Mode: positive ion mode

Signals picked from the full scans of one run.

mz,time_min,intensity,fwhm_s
101.072,10.21,1.6e1,10
139.993,10.22,3.1e1,4
381.259,10.22,2.0e1,3
695.395,10.23,2.2e1,4
159.966,10.24,1.5e1,5
497.311,10.25,4.1e1,9
111.984,10.25,2.6e1,4
368.150,10.25,1.8e1,8
367.641,10.25,1.4e1,5
354.280,10.26,3.0e1,5
115.967,10.26,2.2e1,5
186.958,10.27,5.0e1,8
498.315,10.27,2.3e1,5
700.357,10.28,5.0e1,9
261.223,10.28,2.2e1,9
730.282,10.29,4.6e1,6
149.951,10.29,1.3e1,5
101.070,10.32,1.4e1,16
367.146,10.33,4.1e1,9
115.963,10.33,2.4e1,10
159.969,10.33,1.6e1,4
165.988,10.33,1.4e1,3
498.306,10.34,1.6e1,6
139.985,10.36,2.9e1,4
111.519,10.36,2.8e1,5
112.518,10.36,1.6e1,14
171.995,10.37,1.2e1,9
184.986,10.38,2.9e1,13
731.282,10.38,2.7e1,10
110.018,10.39,3.8e1,31
140.993,10.39,2.1e1,7
154.992,10.39,1.9e1,6
540.295,10.39,1.7e1,5
497.316,10.40,4.9e1,5
694.399,10.41,6.2e1,15
113.965,10.41,5.7e1,12
130.965,10.41,4.6e1,20
659.364,10.41,4.6e1,16
412.210,10.41,1.4e1,3
115.968,10.42,2.5e1,9
335.261,10.43,3.6e1,7
368.145,10.43,2.2e1,4
477.272,10.44,2.6e1,4
381.259,10.44,2.4e1,4
111.522,10.44,2.3e1,6
130.970,10.45,4.2e1,4
143.959,10.45,3.2e1,16
186.962,10.46,5.7e1,9
171.993,10.46,1.2e1,6
186.958,10.47,5.4e1,6
117.959,10.48,1.6e1,5
540.305,10.49,2.3e1,13
156.979,10.49,1.5e1,5
241.885,10.51,2.1e1,5
477.288,10.52,3.3e1,7
261.226,10.52,1.9e1,4
130.967,10.53,4.7e1,48
154.995,10.53,1.5e1,5
695.412,10.54,2.4e1,10
113.964,10.55,6.0e1,14
730.281,10.55,4.9e1,16
113.015,10.56,1.6e1,17
241.878,10.56,1.6e1,4
139.990,10.57,3.2e1,14
492.270,10.57,3.1e1,13
100.508,10.58,3.8e1,78
521.286,10.59,2.7e1,2
112.516,10.60,1.7e1,14
452.244,10.60,2.0e1,7
595.290,10.61,1.6e1,8
145.950,10.62,1.3e1,6
335.259,10.63,4.3e1,6
111.984,10.63,1.2e1,3
141.956,10.64,4.1e1,3
159.964,10.64,1.9e1,6
354.276,10.65,3.2e1,7
492.268,10.65,2.0e1,3
115.968,10.66,2.5e1,6
186.962,10.68,4.6e1,5
110.018,10.69,3.9e1,20
694.396,10.70,6.1e1,3
184.985,10.70,3.4e1,9
154.994,10.70,1.5e1,4
112.959,10.71,1.4e1,5
186.959,10.73,5.6e1,3
143.958,10.74,2.8e1,7
492.274,10.74,2.6e1,6
520.306,10.75,3.7e1,3
184.989,10.76,2.8e1,4
111.986,10.76,2.0e1,4
115.967,10.76,2.8e1,7
617.254,10.78,2.5e1,8
111.976,10.81,1.7e1,4
128.952,10.82,4.1e1,7
113.965,10.83,6.7e1,27
184.984,10.84,3.2e1,7
128.955,10.86,3.4e1,3
115.963,10.86,2.7e1,5
112.957,10.86,1.4e1,6
140.997,10.87,2.2e1,7
182.980,10.88,2.5e1,9
139.990,10.90,4.6e1,19
141.962,10.93,5.8e1,15
139.986,10.93,4.7e1,5
112.518,10.94,2.1e1,17
143.957,10.95,2.7e1,5
112.963,10.95,1.5e1,3
141.959,10.96,5.7e1,5
115.965,10.97,2.8e1,9
159.967,10.97,1.8e1,8
128.953,11.03,4.4e1,21
112.514,11.04,1.8e1,7
113.015,11.08,1.9e1,22
143.961,11.09,3.2e1,13
111.984,11.09,2.2e1,4
243.885,11.10,1.7e1,3
101.073,11.10,1.7e1,8
577.270,11.10,1.7e1,2
186.961,11.12,3.8e1,3
184.983,11.12,2.8e1,5
128.951,11.13,3.1e1,5
488.253,11.13,1.4e1,4
559.170,11.14,2.3e1,7
100.010,11.14,1.5e1,10
101.007,11.15,1.3e1,3
139.988,11.15,4.2e1,13
165.985,11.15,1.3e1,8
527.238,11.16,7.3e1,10
479.288,11.16,4.9e1,6
112.955,11.18,1.4e1,6
112.519,11.19,2.1e1,7
140.998,11.20,2.4e1,21
487.245,11.21,5.4e1,14
522.344,11.22,5.0e1,5
287.629,11.22,1.3e1,5
141.962,11.23,6.0e1,12
111.520,11.23,3.4e1,36
241.878,11.24,2.0e1,5
469.237,11.25,2.6e1,8
452.238,11.25,2.2e1,4
505.258,11.26,7.1e1,14
542.324,11.26,4.5e1,8
110.018,11.26,4.0e1,45
619.258,11.26,1.4e1,6
100.508,11.27,4.2e1,31
111.981,11.27,1.8e1,4
113.012,11.27,1.6e1,4
335.257,11.28,2.6e1,4
601.261,11.29,2.2e1,4
497.307,11.30,2.1e1,6
100.012,11.30,1.3e1,13
527.240,11.31,6.9e1,3
337.272,11.31,3.0e1,5
112.517,11.32,2.2e1,22
117.957,11.32,1.7e1,2
632.207,11.32,1.6e1,7
635.210,11.33,2.6e1,6
596.307,11.33,1.4e1,3
184.987,11.35,3.4e1,7
635.199,11.35,3.2e1,9
111.980,11.35,1.7e1,11
537.301,11.36,5.1e1,13
154.986,11.36,1.8e1,4
240.103,11.36,1.3e1,6
169.972,11.36,1.3e1,3
113.017,11.37,1.9e1,5
287.624,11.37,1.3e1,5
113.966,11.38,5.4e1,30
111.520,11.40,3.2e1,22
130.967,11.40,2.9e1,9
101.071,11.40,1.4e1,9
601.252,11.41,2.1e1,4
184.980,11.42,2.6e1,4
354.281,11.42,2.1e1,12
165.984,11.42,1.4e1,6
635.189,11.44,2.8e1,7
100.012,11.44,1.4e1,4
479.296,11.45,6.9e1,20
637.193,11.45,1.8e1,7
336.253,11.45,1.4e1,3
558.177,11.45,1.2e1,5
128.952,11.46,3.6e1,15
130.970,11.46,2.4e1,4
596.311,11.46,1.6e1,6
527.239,11.47,6.0e1,9
337.273,11.47,1.9e1,4
632.197,11.48,2.0e1,6
165.988,11.48,1.5e1,4
601.266,11.48,2.7e1,4
470.230,11.48,2.1e1,6
141.963,11.49,6.3e1,11
130.964,11.49,2.8e1,4
523.294,11.50,3.7e1,7
488.239,11.50,2.8e1,6
113.014,11.50,2.1e1,8
568.231,11.50,1.8e1,3
241.884,11.51,2.2e1,16
169.980,11.51,1.3e1,5
542.320,11.53,3.3e1,7
354.278,11.53,2.3e1,5
